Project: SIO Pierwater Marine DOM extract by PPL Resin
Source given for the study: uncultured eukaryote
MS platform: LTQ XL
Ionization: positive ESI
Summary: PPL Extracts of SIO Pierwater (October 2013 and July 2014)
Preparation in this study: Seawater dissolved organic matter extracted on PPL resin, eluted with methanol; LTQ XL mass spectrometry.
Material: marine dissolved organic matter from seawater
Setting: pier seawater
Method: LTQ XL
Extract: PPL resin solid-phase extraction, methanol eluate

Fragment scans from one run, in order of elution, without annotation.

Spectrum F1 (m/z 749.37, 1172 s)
         Peak           m/z    norm. int.
            1      621.2437           170
            2      647.2704            89
            3      659.3935            68
            4      673.4252            94
            5      675.4683           132
            6      687.4128           102
            7      688.4467            72
            8      689.4426           200
            9      704.4850            70
           10      705.4797           323
           11      713.4750           114
           12      716.5053           349
           13      717.4380           999
           14      718.4208            72
           15      719.5306            83
           16      730.6878           346
           17      731.4544           527
           18      732.5837            64

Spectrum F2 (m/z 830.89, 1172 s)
         Peak           m/z    norm. int.
            1      701.9043            80
            2      755.6004            80
            3      756.5612           154
            4      757.4708           170
            5      768.5904            89
            6      769.5838           132
            7      770.5886           187
            8      771.5114           153
            9      786.5468           268
           10      787.5099           225
           11      794.5176           204
           12      795.5618           131
           13      798.4898           999
           14      799.5110           772
           15      800.6839            77
           16      802.7060           114
           17      812.4600           709
           18      813.4894           521

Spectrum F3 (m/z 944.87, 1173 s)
         Peak           m/z    norm. int.
            1      813.4250            73
            2      816.6208           186
            3      817.5465           177
            4      868.5759            76
            5      870.5650            80
            6      871.4799            69
            7      880.4659            68
            8      884.5795           117
            9      885.5114           113
           10      900.6505           199
           11      901.5589           197
           12      908.5870           139
           13      909.5711           119
           14      912.5349           999
           15      913.6091           620
           16      914.7568            69
           17      926.5279           706
           18      927.4686           377

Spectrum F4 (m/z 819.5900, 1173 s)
         Peak           m/z    norm. int.
            1      691.4422           135
            2      717.5350            50
            3      731.5347            81
            4      743.5443            72
            5      745.4462           150
            6      755.4691            61
            7      757.4617           111
            8      758.6263            66
            9      759.4704           162
           10      769.5598            71
           11      775.5225           329
           12      776.5455            80
           13      783.5557           138
           14      787.4786           999
           15      788.5155           183
           16      789.5538            46
           17      801.4488           663
           18      802.4999           104

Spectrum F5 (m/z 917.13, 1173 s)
         Peak           m/z    norm. int.
            1      788.5189           178
            2      789.5226           155
            3      841.5718            91
            4      843.5604            94
            5      854.5595            97
            6      855.6744           100
            7      857.3997           142
            8      871.7481            95
            9      872.6168           230
           10      873.5518           272
           11      880.5885           150
           12      881.6359           146
           13      884.4698           988
           14      885.5190           999
           15      886.6395            90
           16      887.7497           107
           17      898.5511           645
           18      899.5314           551

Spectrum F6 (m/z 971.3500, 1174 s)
         Peak           m/z    norm. int.
            1      842.5676           124
            2      843.4479           218
            3      895.5472           106
            4      896.6364           127
            5      897.6240           158
            6      908.5670           108
            7      909.3888           110
            8      910.5621           117
            9      911.5704           135
           10      926.5577           295
           11      927.5635           242
           12      934.5815           133
           13      935.6136           267
           14      938.4905           966
           15      939.6292           999
           16      943.6298            99
           17      952.5633           645
           18      953.5547           620

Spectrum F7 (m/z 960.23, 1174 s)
         Peak           m/z    norm. int.
            1      831.5180           128
            2      832.4925            70
            3      883.6504            68
            4      885.6006           109
            5      886.5905            98
            6      897.5693           101
            7      898.5402            73
            8      899.5817           117
            9      900.5341            84
           10      909.5154            61
           11      915.6375           232
           12      916.7115           125
           13      923.6099           130
           14      927.4756           999
           15      928.5452           450
           16      930.5511            74
           17      941.5650           536
           18      942.5897           294

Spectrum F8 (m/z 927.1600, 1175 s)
         Peak           m/z    norm. int.
            1      796.5543            79
            2      798.5411           142
            3      799.4825           224
            4      825.5712            80
            5      852.5280           104
            6      853.5347           168
            7      865.5168           203
            8      866.5819           160
            9      867.5823           126
           10      882.5657           219
           11      883.5628           189
           12      890.4387           188
           13      891.5562           194
           14      894.4557           993
           15      895.6302           999
           16      896.7665            86
           17      908.5193           791
           18      909.5683           543

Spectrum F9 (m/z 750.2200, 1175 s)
         Peak           m/z    norm. int.
            1      621.5002            99
            2      673.4442            77
            3      674.4575            69
            4      675.5280           166
            5      676.5110            86
            6      685.4536            67
            7      687.4637           129
            8      689.5074           159
            9      690.4614           110
           10      705.4690           297
           11      706.4639           191
           12      713.4752           148
           13      714.4709            85
           14      717.4084           999
           15      718.3851           704
           16      719.4369            72
           17      731.4078           635
           18      732.5301           479

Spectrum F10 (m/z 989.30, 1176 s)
         Peak           m/z    norm. int.
            1      860.6071           145
            2      861.6664           217
            3      912.6765            70
            4      913.6039           105
            5      914.5663            75
            6      915.5671            96
            7      926.6127            81
            8      927.6820           108
            9      928.6974           111
           10      929.6046           111
           11      944.5107           234
           12      945.5873           326
           13      952.5840           132
           14      953.6675           210
           15      956.5148           999
           16      957.5427           958
           17      970.5947           710
           18      971.6072           502

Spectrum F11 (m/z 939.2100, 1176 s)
         Peak           m/z    norm. int.
            1      810.7067           187
            2      811.5570           156
            3      864.5549            96
            4      865.5643           126
            5      874.5254            66
            6      877.4995           107
            7      878.4231            62
            8      888.4343            85
            9      889.5256            67
           10      894.5426           271
           11      895.5627           240
           12      902.4324           201
           13      903.5246           169
           14      906.4918           999
           15      907.5361           769
           16      909.3841            58
           17      920.5207           700
           18      921.5242           549

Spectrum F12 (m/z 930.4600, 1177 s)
         Peak           m/z    norm. int.
            1      802.6437            97
            2      853.5410            85
            3      854.5640            99
            4      855.6944           130
            5      856.6334            93
            6      867.6878           133
            7      868.5796           121
            8      869.4776           141
            9      870.4527           170
           10      885.6121           317
           11      886.5626           234
           12      893.6151           127
           13      894.6036           131
           14      897.5399           999
           15      898.5228           877
           16      899.5047           189
           17      911.6705           572
           18      912.5741           620

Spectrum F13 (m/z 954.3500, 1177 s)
         Peak           m/z    norm. int.
            1      807.6644            69
            2      825.5910           166
            3      826.5891            67
            4      865.6716            82
            5      879.5914           119
            6      880.6574            78
            7      891.5503           124
            8      893.5673           113
            9      894.5989            63
           10      909.4686           181
           11      910.5888           162
           12      917.5783           173
           13      918.5466            87
           14      921.5314           999
           15      922.5390           473
           16      923.5958            73
           17      935.5490           532
           18      936.5518           317

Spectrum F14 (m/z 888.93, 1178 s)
         Peak           m/z    norm. int.
            1      760.4830           121
            2      761.5486            65
            3      812.5281            98
            4      813.5868            65
            5      814.5718           130
            6      815.4849           125
            7      826.6658           132
            8      827.6173            82
            9      828.5253           121
           10      829.5642           105
           11      844.5792           171
           12      845.4833           174
           13      852.6729           125
           14      853.5402            89
           15      856.4525           999
           16      857.4861           398
           17      870.5381           596
           18      871.5310           387

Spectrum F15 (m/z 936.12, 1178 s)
         Peak           m/z    norm. int.
            1      807.5572           217
            2      808.4673            96
            3      833.6265            73
            4      861.5720           130
            5      862.5262            97
            6      871.6448            87
            7      873.5508            98
            8      875.5505           152
            9      876.6479            90
           10      891.5463           269
           11      892.6230           117
           12      899.4937           180
           13      900.5479           115
           14      903.4769           999
           15      904.5353           530
           16      905.6603            70
           17      917.4709           566
           18      918.5513           493

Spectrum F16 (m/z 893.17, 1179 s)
         Peak           m/z    norm. int.
            1      764.4838            99
            2      765.6295           200
            3      804.6377           125
            4      818.6389           163
            5      819.5770           197
            6      830.6501           117
            7      831.7749           127
            8      832.6450           133
            9      833.4543           255
           10      848.5491           438
           11      849.5458           325
           12      856.7154           130
           13      857.5845           196
           14      860.4572           999
           15      861.5140           909
           16      863.6445            96
           17      874.5886           689
           18      875.6008           616

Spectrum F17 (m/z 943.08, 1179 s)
         Peak           m/z    norm. int.
            1      814.4511           138
            2      815.5733           252
            3      868.5562            89
            4      869.5613           151
            5      878.6005            92
            6      881.5627            88
            7      882.4743           132
            8      883.4156           105
            9      892.4407           107
           10      898.5825           211
           11      899.5972           187
           12      906.5639           157
           13      907.5965           174
           14      910.4650           999
           15      911.5171           810
           16      913.5138            89
           17      924.5296           550
           18      925.5530           415

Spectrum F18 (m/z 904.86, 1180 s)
         Peak           m/z    norm. int.
            1      776.6796            82
            2      816.5233            82
            3      828.5389            70
            4      829.5613            71
            5      830.5672            91
            6      831.5070           139
            7      843.6052           107
            8      844.5103           151
            9      845.5062           130
           10      854.2051            64
           11      860.5203           239
           12      861.5969           169
           13      868.4724           140
           14      869.3406           126
           15      872.5181           999
           16      873.5220           447
           17      886.4924           563
           18      887.4703           380

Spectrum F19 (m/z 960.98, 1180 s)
         Peak           m/z    norm. int.
            1      831.8037            64
            2      832.6395           232
            3      833.5842           157
            4      884.6119            71
            5      886.4648           128
            6      887.5530           115
            7      899.5688            84
            8      900.5931           141
            9      901.6293           149
           10      916.4872           325
           11      917.6620           204
           12      924.7028           198
           13      925.7117           129
           14      928.4571           999
           15      929.5019           704
           16      930.6081            73
           17      942.5172           738
           18      943.5645           356

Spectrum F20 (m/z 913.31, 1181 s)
         Peak           m/z    norm. int.
            1      784.6111           124
            2      785.5333           138
            3      838.5582           146
            4      839.4424           193
            5      850.6039           100
            6      851.5367           138
            7      852.4919           163
            8      853.4327           241
            9      863.5416           134
           10      867.6033            89
           11      868.5620           233
           12      869.6287           351
           13      876.5876           165
           14      877.5154           146
           15      880.4736           999
           16      881.5221           891
           17      894.5751           683
           18      895.6466           717

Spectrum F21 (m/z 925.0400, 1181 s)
         Peak           m/z    norm. int.
            1      796.6213           128
            2      797.5679           116
            3      836.8278           100
            4      850.4849            95
            5      851.6161           100
            6      862.5820            96
            7      863.5278           145
            8      864.4628           184
            9      865.5225           131
           10      880.5723           285
           11      881.6179           219
           12      888.7111           182
           13      892.5571           999
           14      893.5165           771
           15      894.6380            87
           16      895.6866           104
           17      906.5904           624
           18      907.5663           608

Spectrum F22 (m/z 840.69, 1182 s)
         Peak           m/z    norm. int.
            1      712.4579           116
            2      739.4607            81
            3      766.4853           174
            4      767.3967           111
            5      776.4894           103
            6      778.3958           143
            7      779.4775            89
            8      780.5685           185
            9      781.4772           175
           10      796.5333           342
           11      797.4372           153
           12      804.4882           221
           13      808.3848           999
           14      809.4216           409
           15      810.4847            77
           16      811.5240           111
           17      822.4808           762
           18      823.4345           323

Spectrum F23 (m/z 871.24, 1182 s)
         Peak           m/z    norm. int.
            1      696.5756           129
            2      743.6169           196
            3      795.6608           118
            4      796.6036           150
            5      797.4532           193
            6      808.5660           197
            7      809.5386           203
            8      810.6494           203
            9      811.4703           198
           10      826.6187           340
           11      827.5966           292
           12      834.5704           215
           13      835.5699           142
           14      838.4427           999
           15      839.4760           999
           16      840.3860           133
           17      852.5010           787
           18      853.4267           779

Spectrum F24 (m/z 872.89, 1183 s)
         Peak           m/z    norm. int.
            1      744.4515           158
            2      745.4943            91
            3      798.4576           119
            4      799.5123           197
            5      810.5735            90
            6      811.5512           166
            7      812.7202           227
            8      813.6162           182
            9      822.4626           108
           10      828.4645           312
           11      829.5010           227
           12      836.5150           153
           13      837.6143           191
           14      840.5008           999
           15      841.4773           863
           16      842.5922            84
           17      854.4952           857
           18      855.4794           490

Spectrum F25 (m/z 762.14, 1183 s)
         Peak           m/z    norm. int.
            1      633.4736           121
            2      673.4970            73
            3      685.5075            69
            4      687.4865           124
            5      688.3721            78
            6      699.4747           143
            7      701.4222           213
            8      702.5180            81
            9      711.4376            90
           10      717.4824           339
           11      718.4859           243
           12      725.4888           180
           13      726.4195            72
           14      729.4558           999
           15      730.4547           554
           16      731.4774            74
           17      743.4770           811
           18      744.4471           425

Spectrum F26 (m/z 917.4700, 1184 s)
         Peak           m/z    norm. int.
            1      771.4194            90
            2      785.5441            97
            3      789.3569           170
            4      829.5483            74
            5      841.3798           120
            6      842.7153           107
            7      843.5555           127
            8      855.4424           150
            9      857.5175           149
           10      872.8124           154
           11      873.6004           238
           12      880.8021           160
           13      881.6082           129
           14      884.6060           411
           15      885.5163           999
           16      886.5207            79
           17      898.5129           171
           18      899.5341           666

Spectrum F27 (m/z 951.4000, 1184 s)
         Peak           m/z    norm. int.
            1      822.6533           130
            2      823.5270           167
            3      874.5563            77
            4      876.7238            82
            5      877.6345           174
            6      888.5363            88
            7      889.4904           142
            8      890.5124            86
            9      891.5978           162
           10      906.5770           209
           11      907.5984           295
           12      914.7014           163
           13      915.7028           126
           14      918.5052           799
           15      919.5445           999
           16      921.6619            88
           17      932.5036           581
           18      933.5731           623

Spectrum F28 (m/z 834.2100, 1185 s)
         Peak           m/z    norm. int.
            1      719.4856            68
            2      746.7285            78
            3      757.4474            78
            4      759.5035           172
            5      760.4874           101
            6      771.4411           100
            7      772.4781            95
            8      773.4243           233
            9      774.4134            83
           10      783.2554            71
           11      789.3161           238
           12      790.5604           122
           13      797.4446            74
           14      801.4730           999
           15      802.5379           469
           16      803.5451            99
           17      815.5334           595
           18      816.5388           334

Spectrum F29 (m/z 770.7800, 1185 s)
         Peak           m/z    norm. int.
            1      625.5065            77
            2      642.4363           125
            3      643.3299           246
            4      696.3978            83
            5      697.4750           136
            6      708.4418            72
            7      709.3840           108
            8      710.4052           184
            9      711.4131           151
           10      720.5248            84
           11      726.4948           218
           12      727.4036           296
           13      734.4615           185
           14      735.3918           107
           15      738.4560           999
           16      739.4346           744
           17      752.3647           646
           18      753.4200           449

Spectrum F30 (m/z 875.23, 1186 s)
         Peak           m/z    norm. int.
            1      620.5906            92
            2      746.6669           105
            3      747.5833           112
            4      800.5853            92
            5      801.4290           128
            6      812.4905           101
            7      813.5118           132
            8      814.4615           105
            9      815.5507           160
           10      830.5226           190
           11      831.6099           295
           12      838.7234           151
           13      839.6745           130
           14      842.4844           645
           15      843.4771           999
           16      845.5928           105
           17      856.5131           642
           18      857.5219           610

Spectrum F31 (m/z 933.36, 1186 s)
         Peak           m/z    norm. int.
            1      773.4921            99
            2      804.6895           166
            3      805.6765           166
            4      858.5323            96
            5      859.5900           143
            6      871.6010            93
            7      872.5511           133
            8      873.4914           203
            9      883.5771            94
           10      888.6030           226
           11      889.5724           266
           12      896.7267           143
           13      897.6688           150
           14      900.5143           861
           15      901.5790           999
           16      902.6395           108
           17      914.5734           678
           18      915.6022           627

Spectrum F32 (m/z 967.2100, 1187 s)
         Peak           m/z    norm. int.
            1      688.3203           146
            2      692.3218           114
            3      818.3032           202
            4      822.4573            95
            5      838.5300           176
            6      839.5355           168
            7      893.5209           138
            8      905.5558            96
            9      906.4957           120
           10      907.4719           191
           11      922.5677           210
           12      923.5347           251
           13      930.5677           169
           14      931.6724           119
           15      934.4654           999
           16      935.4960           734
           17      948.5571           685
           18      949.5834           556

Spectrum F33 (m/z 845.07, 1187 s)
         Peak           m/z    norm. int.
            1      716.4274           115
            2      717.4753           187
            3      739.7648            82
            4      757.4734            89
            5      770.5777           207
            6      771.5501           190
            7      783.6766           141
            8      784.6492           143
            9      785.4775           197
           10      800.4852           296
           11      801.5559           347
           12      808.5245           139
           13      809.5411           109
           14      812.4410           999
           15      813.4889           855
           16      815.5876            95
           17      826.5443           689
           18      827.4974           550

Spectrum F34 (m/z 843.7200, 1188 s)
         Peak           m/z    norm. int.
            1      697.5203            70
            2      715.4621           113
            3      755.5648            56
            4      767.4971            67
            5      769.5196           159
            6      779.3554            55
            7      781.4693           135
            8      783.4652           170
            9      784.5337            83
           10      793.4628            52
           11      799.3939           295
           12      800.4638            89
           13      807.4807           132
           14      811.4708           999
           15      812.5632           210
           16      813.7075            97
           17      825.4631           607
           18      826.4971           196

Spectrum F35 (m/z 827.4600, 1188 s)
         Peak           m/z    norm. int.
            1      665.4820            54
            2      699.5379            82
            3      723.5593            58
            4      725.5027            56
            5      739.2816            78
            6      753.4496            87
            7      765.4275           106
            8      766.9033            73
            9      767.5328           116
           10      777.5045            72
           11      781.3622            59
           12      783.5087           282
           13      791.5339           154
           14      795.4300           999
           15      796.5230            57
           16      797.6351            74
           17      809.4709           714
           18      810.5058            86

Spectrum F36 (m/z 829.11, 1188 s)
         Peak           m/z    norm. int.
            1      700.5102            81
            2      701.4477           126
            3      754.4331           154
            4      755.5946           198
            5      766.5211            93
            6      767.4720           121
            7      768.5534           140
            8      769.4484           167
            9      784.4539           258
           10      785.4268           260
           11      790.6466            79
           12      792.4009           143
           13      793.5917           146
           14      796.4373           735
           15      797.4600           999
           16      799.6030            99
           17      810.4860           539
           18      811.4629           600

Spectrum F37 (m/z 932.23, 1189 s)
         Peak           m/z    norm. int.
            1      799.5963            73
            2      803.5660           176
            3      804.5246           108
            4      857.5081            86
            5      867.5920            82
            6      869.5265            97
            7      870.5480            89
            8      871.6105           130
            9      872.5495            76
           10      887.4001           243
           11      888.5344           159
           12      895.5345           138
           13      896.5875           122
           14      899.4467           999
           15      900.5315           542
           16      913.4980           594
           17      914.4268           363
           18      915.5125            73

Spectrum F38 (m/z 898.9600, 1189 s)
         Peak           m/z    norm. int.
            1      767.5330           110
            2      770.5797           148
            3      810.4423           103
            4      824.5356           131
            5      825.5208           187
            6      836.5865           114
            7      838.5355           139
            8      839.5565           212
            9      848.5577           109
           10      853.6791           129
           11      854.6498           378
           12      855.5767           221
           13      862.5302           179
           14      863.4697           135
           15      866.5688           999
           16      867.5010           722
           17      880.5470           727
           18      881.5150           517

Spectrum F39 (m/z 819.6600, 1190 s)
         Peak           m/z    norm. int.
            1      687.4683            72
            2      691.4432           119
            3      717.4318            59
            4      731.4642            68
            5      743.4459            58
            6      745.5225           196
            7      755.3135            61
            8      757.4114           149
            9      759.4758           212
           10      769.2952            70
           11      775.5169           330
           12      776.5444            58
           13      783.5854           130
           14      787.4171           999
           15      788.3950           127
           16      789.3892            85
           17      801.4385           658
           18      802.4250           128

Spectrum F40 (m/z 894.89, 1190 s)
         Peak           m/z    norm. int.
            1      766.5375           153
            2      767.5010           113
            3      819.5364            85
            4      820.5486           162
            5      821.4594            91
            6      833.3925           130
            7      834.4333           148
            8      835.5410           118
            9      850.5850           215
           10      851.5937           192
           11      858.4929           155
           12      859.5727            80
           13      862.5044           999
           14      863.5369           739
           15      864.5167            83
           16      865.4877            87
           17      876.5607           664
           18      877.5016           389

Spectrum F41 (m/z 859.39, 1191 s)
         Peak           m/z    norm. int.
            1      713.2531           100
            2      727.4363            95
            3      731.4401           190
            4      743.6013            95
            5      754.9630           100
            6      783.4661            92
            7      784.6017            89
            8      785.6971           310
            9      797.6841           158
           10      799.5272           197
           11      815.5613           501
           12      823.4733           186
           13      826.7089           381
           14      827.4924           999
           15      829.5971           110
           16      840.5554           176
           17      841.4880           814
           18      842.6836           119

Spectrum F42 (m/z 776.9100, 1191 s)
         Peak           m/z    norm. int.
            1      648.5292           102
            2      649.4169           110
            3      689.4326           102
            4      701.4402            95
            5      703.4280           178
            6      714.4885            91
            7      715.5389           111
            8      716.4839           129
            9      717.4578           250
           10      732.4752           276
           11      733.4962           324
           12      740.4057           184
           13      741.4880           124
           14      744.4742           999
           15      745.4256           943
           16      747.6117            87
           17      758.4625           701
           18      759.4545           543

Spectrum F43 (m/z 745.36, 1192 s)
         Peak           m/z    norm. int.
            1      617.5468           162
            2      627.4930           117
            3      657.5226            91
            4      669.5291           120
            5      671.4267           175
            6      681.5522            89
            7      683.4583           165
            8      685.4615           220
            9      695.4094           112
           10      700.5786           129
           11      701.4460           402
           12      708.5570            90
           13      709.4549           216
           14      712.6768           631
           15      713.4778           999
           16      714.4849           107
           17      726.4998           413
           18      727.3881           772

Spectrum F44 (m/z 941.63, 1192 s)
         Peak           m/z    norm. int.
            1      781.5354            73
            2      795.3919            70
            3      813.5471           276
            4      851.6389            79
            5      865.4616            57
            6      867.6075           179
            7      879.4874            86
            8      880.3483            80
            9      881.6179           142
           10      897.5459           294
           11      905.4461           167
           12      908.8375           267
           13      909.5518           999
           14      910.5457           174
           15      911.7413            85
           16      913.5408            60
           17      923.4705           662
           18      924.5164           125

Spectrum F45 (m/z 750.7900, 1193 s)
         Peak           m/z    norm. int.
            1      605.4697            78
            2      622.3931           136
            3      623.4457           122
            4      676.4548           115
            5      677.4186           182
            6      687.3901            78
            7      688.4788           117
            8      689.4658           109
            9      690.4791           209
           10      691.4515           173
           11      706.4192           276
           12      707.4882           232
           13      714.5509           163
           14      715.3779           139
           15      718.3747           999
           16      719.4291           920
           17      732.4247           633
           18      733.5114           524

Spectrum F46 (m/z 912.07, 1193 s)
         Peak           m/z    norm. int.
            1      707.4804            65
            2      765.4462            61
            3      783.5386           176
            4      809.5900            64
            5      823.5078            64
            6      835.5139            70
            7      837.5076           119
            8      849.5505            77
            9      851.5366           176
           10      861.5722            62
           11      867.5596           253
           12      868.5830            90
           13      875.5963           154
           14      879.5302           999
           15      880.5847           345
           16      881.5622            72
           17      893.4926           550
           18      894.4768           242

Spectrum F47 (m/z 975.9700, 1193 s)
         Peak           m/z    norm. int.
            1      847.5807           225
            2      848.4847            77
            3      857.3690            90
            4      901.5364           103
            5      902.5062           119
            6      913.5786            86
            7      915.5585           121
            8      925.4846            93
            9      931.5220           292
           10      932.4792           189
           11      939.5623           239
           12      940.5660            97
           13      943.5317           999
           14      944.5242           348
           15      946.5591            70
           16      957.4961           627
           17      958.5969           195
           18      959.7961            76

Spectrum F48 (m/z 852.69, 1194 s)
         Peak           m/z    norm. int.
            1      724.4545           168
            2      725.3453            76
            3      765.4162            78
            4      778.4941           151
            5      779.4899           138
            6      790.6918            86
            7      792.4400           153
            8      793.4977           125
            9      802.6306           107
           10      808.5052           207
           11      809.4852           197
           12      816.5322           220
           13      817.5087            95
           14      820.4404           999
           15      821.4902           432
           16      824.6260            81
           17      834.4901           707
           18      835.4713           414

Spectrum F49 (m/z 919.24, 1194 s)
         Peak           m/z    norm. int.
            1      790.6120           193
            2      791.4634           153
            3      843.4606            71
            4      845.5944           176
            5      855.4925            83
            6      856.6003            93
            7      857.5279           129
            8      858.5964           117
            9      859.5565           132
           10      874.4881           213
           11      875.5193           286
           12      881.6436            97
           13      882.6286           104
           14      883.5260           152
           15      886.4917           918
           16      887.4834           999
           17      900.5416           611
           18      901.4987           607

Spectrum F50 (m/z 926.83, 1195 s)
         Peak           m/z    norm. int.
            1      798.5656           247
            2      799.4567           103
            3      852.4954           128
            4      853.6371           123
            5      864.5403           101
            6      865.5358            83
            7      866.6074           203
            8      867.4401           110
            9      882.5153           290
           10      883.5072           224
           11      890.5945           118
           12      891.5283            85
           13      893.8523           136
           14      894.5364           999
           15      895.4954           405
           16      896.5778            77
           17      908.5562           652
           18      909.5430           338

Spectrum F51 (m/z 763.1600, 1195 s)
         Peak           m/z    norm. int.
            1      635.4635            81
            2      659.4640            68
            3      675.4621            68
            4      687.5021            72
            5      688.6073            77
            6      689.5233           106
            7      701.4454           118
            8      702.5374            89
            9      703.4177           136
           10      713.4828            75
           11      718.4893           203
           12      719.5176           327
           13      726.4690            83
           14      727.4594           110
           15      730.4256           772
           16      731.4350           999
           17      744.4348           544
           18      745.4893           582

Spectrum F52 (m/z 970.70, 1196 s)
         Peak           m/z    norm. int.
            1      842.4775           152
            2      843.4946            73
            3      895.4943            89
            4      896.5288           102
            5      897.5989            87
            6      907.7581            68
            7      908.6796           101
            8      910.5627           116
            9      911.5513            71
           10      920.7438            66
           11      926.4205           282
           12      927.6874           130
           13      934.5259           136
           14      938.4659           999
           15      939.4852           361
           16      940.5120            59
           17      952.4462           678
           18      953.6230           238

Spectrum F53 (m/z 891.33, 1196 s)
         Peak           m/z    norm. int.
            1      763.4938           153
            2      773.4644            74
            3      803.6187            74
            4      815.3183            81
            5      816.7115           117
            6      817.5907           128
            7      829.5373           120
            8      830.5422           126
            9      831.5703           193
           10      841.4313            77
           11      846.6432           143
           12      847.5393           268
           13      854.5682           124
           14      855.5063           185
           15      858.5292           802
           16      859.5327           999
           17      872.5481           507
           18      873.4969           623

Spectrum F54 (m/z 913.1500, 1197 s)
         Peak           m/z    norm. int.
            1      784.6682           197
            2      785.6622           176
            3      838.4532           104
            4      839.4757           102
            5      848.4141            91
            6      850.5987           125
            7      851.5422           131
            8      852.6419           128
            9      853.5894           153
           10      862.3719            98
           11      868.5563           195
           12      869.4731           345
           13      876.6730           161
           14      877.5510           271
           15      880.5275           999
           16      881.5082           957
           17      894.5222           685
           18      895.4424           497

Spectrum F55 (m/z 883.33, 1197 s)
         Peak           m/z    norm. int.
            1      738.7988            96
            2      751.4855           101
            3      755.6513           185
            4      806.4714            81
            5      808.7750           106
            6      809.6104           155
            7      821.6180           136
            8      822.4775           115
            9      823.4091           299
           10      833.6044            98
           11      838.6425           166
           12      839.6185           327
           13      846.5596            80
           14      847.4756           174
           15      850.5386           826
           16      851.4810           999
           17      864.5595           559
           18      865.4944           832

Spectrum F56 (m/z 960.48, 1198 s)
         Peak           m/z    norm. int.
            1      769.5546            73
            2      831.6620           130
            3      832.5542            87
            4      885.5994           124
            5      897.5838           111
            6      898.4884            81
            7      899.5601           165
            8      900.5693           130
            9      915.6563           258
           10      916.5682           185
           11      923.6348           115
           12      924.5955            90
           13      927.5369           999
           14      928.6038           719
           15      929.6973           117
           16      941.5037           488
           17      942.5366           403
           18      943.6828            65

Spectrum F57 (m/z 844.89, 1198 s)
         Peak           m/z    norm. int.
            1      716.5833            92
            2      717.3942            75
            3      757.4592            70
            4      769.5729            70
            5      770.5204           145
            6      782.4243            77
            7      783.4435           111
            8      784.4597           205
            9      785.5239           132
           10      794.4348            93
           11      799.6017            86
           12      800.5386           214
           13      801.4598           195
           14      808.3771           102
           15      812.4767           999
           16      813.5759           435
           17      826.4684           600
           18      827.5176           323

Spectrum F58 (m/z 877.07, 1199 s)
         Peak           m/z    norm. int.
            1      748.6323           114
            2      749.5670           210
            3      761.6622            68
            4      801.4299            95
            5      802.4869            96
            6      803.4994           121
            7      812.5457            68
            8      815.6378           152
            9      816.6165            74
           10      817.6468           130
           11      832.5845           265
           12      833.4843           312
           13      840.5062           111
           14      841.5882           154
           15      844.5073           999
           16      845.5305           930
           17      858.4986           817
           18      859.4902           710

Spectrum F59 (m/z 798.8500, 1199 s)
         Peak           m/z    norm. int.
            1      671.5521           158
            2      724.4572           202
            3      725.5574           137
            4      736.5070           144
            5      737.4600            86
            6      738.4399           253
            7      739.5288           175
            8      740.5893            77
            9      748.5544           100
           10      754.4185           359
           11      755.6014           326
           12      762.4480           206
           13      766.4791           999
           14      767.4721           561
           15      769.5775            86
           16      771.3953            83
           17      780.4587           731
           18      781.4084           499

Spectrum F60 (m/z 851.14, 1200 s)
         Peak           m/z    norm. int.
            1      719.4239            93
            2      722.4228            95
            3      749.5502            76
            4      776.5289           162
            5      777.4900           204
            6      788.5052            93
            7      789.5950            99
            8      790.6254           144
            9      791.5468           197
           10      806.5533           288
           11      807.5590           193
           12      814.4907           115
           13      815.4257           105
           14      818.5047           999
           15      819.5721           589
           16      821.5790            98
           17      832.4909           712
           18      833.4771           635
